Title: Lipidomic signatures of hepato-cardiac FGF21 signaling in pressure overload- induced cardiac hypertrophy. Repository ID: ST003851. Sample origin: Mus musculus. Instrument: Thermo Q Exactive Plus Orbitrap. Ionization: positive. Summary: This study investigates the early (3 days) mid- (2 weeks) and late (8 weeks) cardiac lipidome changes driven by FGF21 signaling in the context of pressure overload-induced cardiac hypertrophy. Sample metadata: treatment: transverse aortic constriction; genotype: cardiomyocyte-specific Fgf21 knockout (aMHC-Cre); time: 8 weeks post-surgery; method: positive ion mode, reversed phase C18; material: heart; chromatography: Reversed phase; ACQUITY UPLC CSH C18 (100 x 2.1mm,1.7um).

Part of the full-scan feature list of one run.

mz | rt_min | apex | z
321.2536 | 9.02 | 4.6e5 | -
225.1234 | 9.06 | 5.4e5 | -
213.1679 | 9.06 | 5.1e5 | -
194.1290 | 9.09 | 1.5e6 | -
161.1156 | 9.09 | 4.8e5 | -
154.1421 | 9.09 | 4.7e5 | -
211.1917 | 9.12 | 1.0e6 | -
244.2019 | 9.12 | 5.7e5 | -
200.1838 | 9.12 | 5.0e5 | -
238.1074 | 9.12 | 4.7e5 | -
302.2226 | 9.12 | 4.6e5 | -
796.6231 | 9.15 | 1.0e6 | 1
236.1867 | 9.15 | 7.8e5 | -
294.2651 | 9.15 | 6.1e5 | -
320.2445 | 9.15 | 5.8e5 | -
277.1547 | 9.15 | 5.7e5 | -
294.1812 | 9.15 | 5.7e5 | -
216.1497 | 9.15 | 5.6e5 | -
170.1653 | 9.15 | 5.4e5 | -
296.2331 | 9.15 | 5.3e5 | -
291.2066 | 9.15 | 5.0e5 | -
243.1857 | 9.15 | 4.9e5 | -
283.2016 | 9.15 | 4.6e5 | -
185.2014 | 9.18 | 5.3e5 | -
790.6114 | 9.24 | 1.3e6 | 1
1098.9764 | 9.27 | 5.9e5 | -
800.7243 | 9.31 | 5.8e5 | -
904.6920 | 9.31 | 5.7e5 | -
183.1573 | 9.31 | 5.2e5 | -
508.2828 | 9.34 | 1.4e6 | -
526.2934 | 9.34 | 1.2e6 | -
300.2069 | 9.40 | 5.5e5 | -
243.1857 | 9.40 | 5.4e5 | -
236.1867 | 9.43 | 9.0e5 | -
245.1942 | 9.43 | 5.3e5 | -
921.6704 | 9.46 | 9.4e5 | -
269.1761 | 9.46 | 5.7e5 | -
222.1679 | 9.49 | 7.8e5 | -
770.6081 | 9.49 | 6.5e5 | -
321.2536 | 9.49 | 4.8e5 | -
162.1125 | 9.53 | 6.5e5 | -
187.1232 | 9.53 | 5.1e5 | -
256.1908 | 9.53 | 5.1e5 | -
304.2383 | 9.56 | 5.4e5 | -
209.1843 | 9.59 | 5.2e5 | -
658.5414 | 9.65 | 1.2e6 | -
244.2020 | 9.65 | 6.9e5 | -
183.1213 | 9.65 | 5.3e5 | -
262.1995 | 9.65 | 4.7e5 | -
282.2176 | 9.69 | 5.0e5 | -
159.1129 | 9.69 | 4.6e5 | -
182.1372 | 9.71 | 1.0e6 | -
676.5285 | 9.71 | 7.6e5 | -
152.1435 | 9.71 | 5.5e5 | -
293.2446 | 9.71 | 5.1e5 | -
275.1754 | 9.71 | 5.0e5 | -
294.1812 | 9.71 | 4.7e5 | -
275.1866 | 9.71 | 4.7e5 | -
218.1542 | 9.75 | 4.7e5 | -
754.5758 | 9.78 | 7.2e5 | -
320.2808 | 9.78 | 5.4e5 | -
617.4672 | 9.78 | 5.2e5 | -
254.1499 | 9.78 | 4.9e5 | -
293.1972 | 9.81 | 5.1e5 | -
307.2015 | 9.81 | 5.0e5 | -
261.2154 | 9.84 | 6.2e5 | -
283.2016 | 9.87 | 5.4e5 | -
909.6707 | 9.91 | 1.5e6 | 1
816.5524 | 9.91 | 1.3e6 | 1
317.2335 | 9.91 | 5.0e5 | -
285.1808 | 9.91 | 5.0e5 | -
321.2536 | 9.91 | 4.8e5 | -
241.1659 | 9.94 | 4.6e5 | -
200.1838 | 9.97 | 4.9e5 | -
262.1550 | 9.97 | 4.3e5 | -
190.1593 | 10.00 | 7.2e5 | -
822.6382 | 10.03 | 1.1e6 | 1
236.1861 | 10.09 | 8.1e5 | -
193.1450 | 10.09 | 5.2e5 | -
880.6216 | 10.09 | 5.2e5 | -
223.1554 | 10.09 | 4.7e5 | -
888.6489 | 10.15 | 5.3e5 | -
893.6754 | 10.22 | 8.5e5 | 1
245.1941 | 10.25 | 5.3e5 | -
800.5577 | 10.28 | 7.9e5 | -
293.1859 | 10.28 | 5.3e5 | -
187.1232 | 10.28 | 5.2e5 | -
307.2128 | 10.28 | 5.1e5 | -
183.1573 | 10.28 | 5.0e5 | -
252.1787 | 10.28 | 4.0e5 | -
790.5752 | 10.31 | 8.6e5 | -
162.1122 | 10.31 | 6.1e5 | -
295.2604 | 10.34 | 4.4e5 | -
211.1555 | 10.34 | 4.1e5 | -
253.2216 | 10.37 | 6.6e5 | -
213.1235 | 10.37 | 4.9e5 | -
178.1076 | 10.37 | 4.4e5 | -
784.5824 | 10.40 | 8.8e5 | -
820.5863 | 10.43 | 1.0e6 | 1
212.1476 | 10.43 | 4.8e5 | -
864.6498 | 10.47 | 7.3e5 | -
178.0865 | 10.47 | 4.4e5 | -
750.5417 | 10.56 | 6.9e5 | -
304.2383 | 10.56 | 4.9e5 | -
661.4935 | 10.56 | 4.9e5 | -
843.6596 | 10.59 | 1.3e6 | 1
396.3322 | 10.59 | 4.8e5 | -
850.6331 | 10.62 | 7.4e5 | -
826.6333 | 10.62 | 5.3e5 | -
285.1808 | 10.62 | 4.3e5 | -
180.1578 | 10.62 | 4.3e5 | -
758.5708 | 10.65 | 1.3e6 | -
262.1550 | 10.65 | 4.6e5 | -
705.5198 | 10.68 | 4.2e5 | -
807.6364 | 10.72 | 5.2e5 | -
162.1119 | 10.75 | 6.4e5 | -
152.1436 | 10.78 | 5.9e5 | -
268.2382 | 10.78 | 4.9e5 | -
272.2121 | 10.78 | 4.8e5 | -
573.4412 | 10.78 | 4.7e5 | -
159.1211 | 10.78 | 4.2e5 | -
230.1864 | 10.81 | 4.4e5 | -
159.1129 | 10.84 | 4.1e5 | -
180.1578 | 11.00 | 4.3e5 | -
610.5414 | 11.03 | 1.0e6 | -
864.6491 | 11.06 | 9.0e5 | -
224.1869 | 11.06 | 4.4e5 | -
265.1659 | 11.06 | 4.3e5 | -
279.1816 | 11.09 | 3.9e5 | -
340.3938 | 11.15 | 4.8e5 | -
221.2014 | 11.15 | 4.1e5 | -
177.1237 | 11.18 | 1.5e6 | -
222.1678 | 11.18 | 7.3e5 | -
242.2056 | 11.18 | 6.9e5 | -
170.1371 | 11.18 | 4.5e5 | -
162.1118 | 11.21 | 6.2e5 | -
181.1449 | 11.21 | 5.0e5 | -
236.2121 | 11.21 | 4.5e5 | -
254.1499 | 11.21 | 4.3e5 | -
263.1946 | 11.21 | 4.1e5 | -
249.1791 | 11.25 | 6.2e5 | -
293.1971 | 11.25 | 5.5e5 | -
321.2537 | 11.25 | 4.6e5 | -
252.1788 | 11.28 | 4.8e5 | -
636.5570 | 11.31 | 1.2e6 | -
252.1820 | 11.31 | 5.2e5 | -
209.2014 | 11.31 | 4.3e5 | -
761.6544 | 11.34 | 1.0e6 | -
201.1388 | 11.34 | 7.7e5 | -
282.2175 | 11.34 | 4.7e5 | -
754.5754 | 11.37 | 6.4e5 | -
157.1700 | 11.40 | 6.6e5 | -
213.1235 | 11.40 | 6.1e5 | -
208.1527 | 11.40 | 5.9e5 | -
157.0973 | 11.40 | 4.2e5 | -
840.6490 | 11.43 | 6.8e5 | -
178.1076 | 11.43 | 5.3e5 | -
211.1555 | 11.43 | 4.0e5 | -
768.5526 | 11.46 | 6.7e5 | -
861.6702 | 11.46 | 6.1e5 | -
239.1583 | 11.49 | 4.9e5 | -
186.1279 | 11.49 | 4.8e5 | -
319.2605 | 11.49 | 4.8e5 | -
272.2121 | 11.49 | 4.0e5 | -
293.2447 | 11.53 | 5.0e5 | -
197.2015 | 11.56 | 6.4e5 | -
661.4934 | 11.56 | 4.7e5 | -
283.2380 | 11.59 | 5.1e5 | -
198.1967 | 11.59 | 4.6e5 | -
261.2424 | 11.62 | 5.0e5 | -
310.2124 | 11.62 | 3.9e5 | -
159.1129 | 11.65 | 4.9e5 | -
254.1499 | 11.65 | 4.7e5 | -
259.1653 | 11.65 | 4.4e5 | -
265.1659 | 11.65 | 4.2e5 | -
245.1942 | 11.68 | 5.0e5 | -
295.2604 | 11.68 | 4.7e5 | -
796.5863 | 11.71 | 9.8e5 | 1
331.2492 | 11.71 | 4.8e5 | -
174.1491 | 11.74 | 1.5e6 | -
253.2386 | 11.74 | 6.0e5 | -
223.1555 | 11.74 | 5.0e5 | -
181.1449 | 11.74 | 4.8e5 | -
197.1844 | 11.74 | 4.1e5 | -
795.6361 | 11.78 | 1.2e6 | -
184.0737 | 11.78 | 8.5e5 | -
831.6964 | 11.78 | 7.8e5 | -
291.2543 | 11.78 | 6.3e5 | -
772.5864 | 11.84 | 9.5e5 | -
198.1967 | 11.87 | 4.5e5 | -
224.1869 | 11.90 | 5.6e5 | -
776.6174 | 11.96 | 6.5e5 | -
193.0973 | 11.96 | 4.3e5 | -
242.1500 | 11.99 | 4.3e5 | -
272.2121 | 11.99 | 4.2e5 | -
236.1397 | 11.99 | 4.0e5 | -
162.1124 | 12.02 | 6.6e5 | -
211.1555 | 12.02 | 4.0e5 | -
228.1344 | 12.05 | 4.6e5 | -
228.1497 | 12.09 | 4.3e5 | -
